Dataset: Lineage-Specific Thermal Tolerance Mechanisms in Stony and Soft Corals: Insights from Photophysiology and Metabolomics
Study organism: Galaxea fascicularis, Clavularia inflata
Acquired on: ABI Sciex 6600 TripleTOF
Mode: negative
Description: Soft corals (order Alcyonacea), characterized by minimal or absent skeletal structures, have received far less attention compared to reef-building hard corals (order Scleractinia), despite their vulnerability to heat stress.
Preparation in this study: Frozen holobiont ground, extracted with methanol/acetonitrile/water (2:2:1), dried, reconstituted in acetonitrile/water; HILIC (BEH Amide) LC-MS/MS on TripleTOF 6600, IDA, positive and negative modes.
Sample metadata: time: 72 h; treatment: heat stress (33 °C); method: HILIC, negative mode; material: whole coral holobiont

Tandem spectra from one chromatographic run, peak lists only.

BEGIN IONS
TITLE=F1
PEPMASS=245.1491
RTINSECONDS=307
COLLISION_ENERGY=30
116.954 100
END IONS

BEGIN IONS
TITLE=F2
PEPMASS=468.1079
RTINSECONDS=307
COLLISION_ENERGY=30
61.990 100
END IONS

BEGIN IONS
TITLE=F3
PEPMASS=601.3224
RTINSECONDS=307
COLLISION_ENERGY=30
141.014 9
366.154 19
601.316 100
END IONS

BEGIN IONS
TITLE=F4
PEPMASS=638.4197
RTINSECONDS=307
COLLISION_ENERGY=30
638.301 5
638.394 5
638.427 100
END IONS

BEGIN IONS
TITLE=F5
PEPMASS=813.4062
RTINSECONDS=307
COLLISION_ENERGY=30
769.378 3
813.404 100
END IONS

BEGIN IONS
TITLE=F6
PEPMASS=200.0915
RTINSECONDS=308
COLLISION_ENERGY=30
81.046 100
END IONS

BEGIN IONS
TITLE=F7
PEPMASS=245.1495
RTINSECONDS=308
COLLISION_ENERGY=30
61.989 58
116.949 100
END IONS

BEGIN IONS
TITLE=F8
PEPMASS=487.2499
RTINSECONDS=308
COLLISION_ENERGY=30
215.111 22
240.172 4
258.181 6
326.148 7
342.206 7
443.228 36
457.238 100
457.272 20
469.237 16
487.250 83
END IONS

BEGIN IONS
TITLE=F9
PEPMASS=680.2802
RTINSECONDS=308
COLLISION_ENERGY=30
620.286 26
650.297 100
650.308 67
662.281 54
END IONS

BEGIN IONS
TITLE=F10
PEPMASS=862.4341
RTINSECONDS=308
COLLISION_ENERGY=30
862.395 8
862.430 100
862.472 5
862.526 8
END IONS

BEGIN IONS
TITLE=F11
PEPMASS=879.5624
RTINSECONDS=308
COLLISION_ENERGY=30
879.555 100
END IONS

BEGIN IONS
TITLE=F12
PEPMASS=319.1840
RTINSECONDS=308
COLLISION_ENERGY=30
59.014 32
74.024 29
157.130 14
201.124 100
END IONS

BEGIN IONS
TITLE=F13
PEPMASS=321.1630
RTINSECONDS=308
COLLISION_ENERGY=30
60.993 100
61.990 12
74.025 80
100.020 35
126.090 61
156.064 39
229.112 35
END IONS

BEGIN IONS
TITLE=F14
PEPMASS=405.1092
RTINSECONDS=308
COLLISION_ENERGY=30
111.020 100
END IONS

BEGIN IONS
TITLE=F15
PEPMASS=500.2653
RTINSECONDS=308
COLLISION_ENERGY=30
152.071 14
186.122 8
295.127 92
383.194 4
465.238 39
482.257 100
482.299 10
500.260 41
END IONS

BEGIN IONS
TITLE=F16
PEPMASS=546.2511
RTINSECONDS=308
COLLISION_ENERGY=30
471.697 19
472.207 100
477.712 57
END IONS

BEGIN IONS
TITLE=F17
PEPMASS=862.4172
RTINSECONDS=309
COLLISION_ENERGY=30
859.662 7
862.420 100
END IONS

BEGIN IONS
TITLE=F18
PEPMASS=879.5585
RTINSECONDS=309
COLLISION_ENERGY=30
265.143 1
879.563 100
END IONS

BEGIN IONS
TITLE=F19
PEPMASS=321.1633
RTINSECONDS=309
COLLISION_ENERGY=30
60.992 62
61.990 21
74.025 62
100.019 36
101.026 46
156.068 95
197.129 37
201.124 28
222.917 30
229.123 100
END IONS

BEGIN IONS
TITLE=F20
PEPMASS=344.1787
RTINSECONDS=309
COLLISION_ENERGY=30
61.989 100
263.145 41
309.138 67
END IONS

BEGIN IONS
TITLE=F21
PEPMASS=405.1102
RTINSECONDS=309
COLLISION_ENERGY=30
111.023 100
END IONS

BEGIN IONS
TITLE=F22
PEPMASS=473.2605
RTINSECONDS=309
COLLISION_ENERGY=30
128.033 36
429.215 100
END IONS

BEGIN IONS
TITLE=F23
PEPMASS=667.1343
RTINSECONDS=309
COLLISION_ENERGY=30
667.135 100
667.184 5
667.291 8
END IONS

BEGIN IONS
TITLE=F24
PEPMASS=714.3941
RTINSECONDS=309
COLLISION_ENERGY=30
714.349 100
714.394 50
714.427 33
END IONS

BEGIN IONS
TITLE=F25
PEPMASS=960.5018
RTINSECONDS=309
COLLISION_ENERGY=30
960.431 6
960.505 100
960.544 6
END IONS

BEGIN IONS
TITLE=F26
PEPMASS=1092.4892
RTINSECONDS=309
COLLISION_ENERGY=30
1004.425 1
1092.492 100
END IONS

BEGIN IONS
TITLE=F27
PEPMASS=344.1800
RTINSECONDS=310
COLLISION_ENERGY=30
116.071 100
END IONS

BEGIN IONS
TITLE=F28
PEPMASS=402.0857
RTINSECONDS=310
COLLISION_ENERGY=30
61.989 100
178.044 16
END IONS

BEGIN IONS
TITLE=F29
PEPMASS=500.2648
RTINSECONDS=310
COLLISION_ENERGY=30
59.017 6
61.987 9
186.125 32
251.140 22
295.127 100
313.132 14
352.146 11
456.278 13
465.235 8
470.220 21
482.260 80
500.268 48
END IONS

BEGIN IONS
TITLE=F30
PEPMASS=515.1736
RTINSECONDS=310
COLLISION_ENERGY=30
119.036 1
253.092 7
261.077 4
312.995 1
515.172 100
END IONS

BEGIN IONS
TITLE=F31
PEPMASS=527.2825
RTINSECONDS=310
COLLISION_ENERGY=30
483.251 100
END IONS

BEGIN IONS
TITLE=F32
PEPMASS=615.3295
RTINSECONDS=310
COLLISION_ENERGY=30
542.291 65
571.300 33
571.314 100
END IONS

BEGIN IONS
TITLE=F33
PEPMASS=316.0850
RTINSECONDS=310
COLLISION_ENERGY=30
61.989 100
END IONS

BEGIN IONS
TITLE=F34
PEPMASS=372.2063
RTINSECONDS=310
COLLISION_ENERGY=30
61.990 31
117.931 9
128.040 18
130.084 100
180.103 32
243.185 25
END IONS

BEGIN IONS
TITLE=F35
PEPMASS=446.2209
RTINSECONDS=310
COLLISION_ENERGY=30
59.015 14
223.106 37
278.102 20
372.163 12
372.192 53
402.202 55
416.192 100
END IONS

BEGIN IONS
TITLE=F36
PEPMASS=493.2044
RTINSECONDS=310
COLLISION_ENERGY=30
463.173 71
463.201 100
475.191 58
END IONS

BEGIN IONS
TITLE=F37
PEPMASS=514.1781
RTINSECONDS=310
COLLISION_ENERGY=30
130.086 2
161.037 2
253.095 6
260.083 8
272.135 6
330.142 3
479.245 2
484.245 3
514.182 100
END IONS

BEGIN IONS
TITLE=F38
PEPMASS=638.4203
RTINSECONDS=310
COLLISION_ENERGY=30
638.346 5
638.417 100
638.468 2
END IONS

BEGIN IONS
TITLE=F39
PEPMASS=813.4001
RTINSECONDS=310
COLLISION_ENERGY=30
769.379 13
813.409 100
END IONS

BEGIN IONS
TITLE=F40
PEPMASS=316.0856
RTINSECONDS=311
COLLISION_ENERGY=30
61.989 100
END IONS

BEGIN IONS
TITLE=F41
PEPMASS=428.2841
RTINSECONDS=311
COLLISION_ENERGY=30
134.042 100
145.092 46
171.078 19
174.049 38
271.213 16
384.308 56
END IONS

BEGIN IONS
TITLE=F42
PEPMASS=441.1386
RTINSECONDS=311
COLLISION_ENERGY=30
111.022 6
161.045 15
187.070 37
279.097 30
351.109 22
381.112 12
381.130 46
441.138 100
END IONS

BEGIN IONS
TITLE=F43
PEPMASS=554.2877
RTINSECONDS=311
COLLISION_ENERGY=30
130.060 2
421.269 4
439.260 22
536.276 4
554.291 100
END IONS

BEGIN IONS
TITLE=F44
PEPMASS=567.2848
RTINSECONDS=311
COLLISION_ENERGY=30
523.233 32
523.278 11
523.304 9
567.276 100
END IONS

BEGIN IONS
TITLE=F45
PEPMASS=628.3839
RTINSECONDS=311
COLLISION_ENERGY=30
425.136 6
443.284 12
554.286 21
584.385 100
598.323 29
END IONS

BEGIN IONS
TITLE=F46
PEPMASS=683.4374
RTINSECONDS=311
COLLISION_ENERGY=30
683.295 49
683.351 6
683.389 12
683.447 100
END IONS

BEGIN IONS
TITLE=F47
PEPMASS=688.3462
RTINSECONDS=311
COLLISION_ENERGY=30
628.367 17
628.379 26
644.328 44
688.354 100
END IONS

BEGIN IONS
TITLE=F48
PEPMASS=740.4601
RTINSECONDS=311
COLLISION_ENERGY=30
740.384 2
740.466 100
END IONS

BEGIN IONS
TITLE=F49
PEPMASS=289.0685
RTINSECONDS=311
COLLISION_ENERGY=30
72.990 100
END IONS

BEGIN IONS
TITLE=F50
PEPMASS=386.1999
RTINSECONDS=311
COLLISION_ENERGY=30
88.043 26
127.049 94
142.981 100
144.078 100
386.202 55
END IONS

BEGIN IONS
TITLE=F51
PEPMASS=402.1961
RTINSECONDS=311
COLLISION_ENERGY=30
61.988 17
116.075 19
130.062 20
144.075 21
148.043 24
186.123 12
200.142 18
240.957 20
243.147 20
358.164 61
372.188 100
END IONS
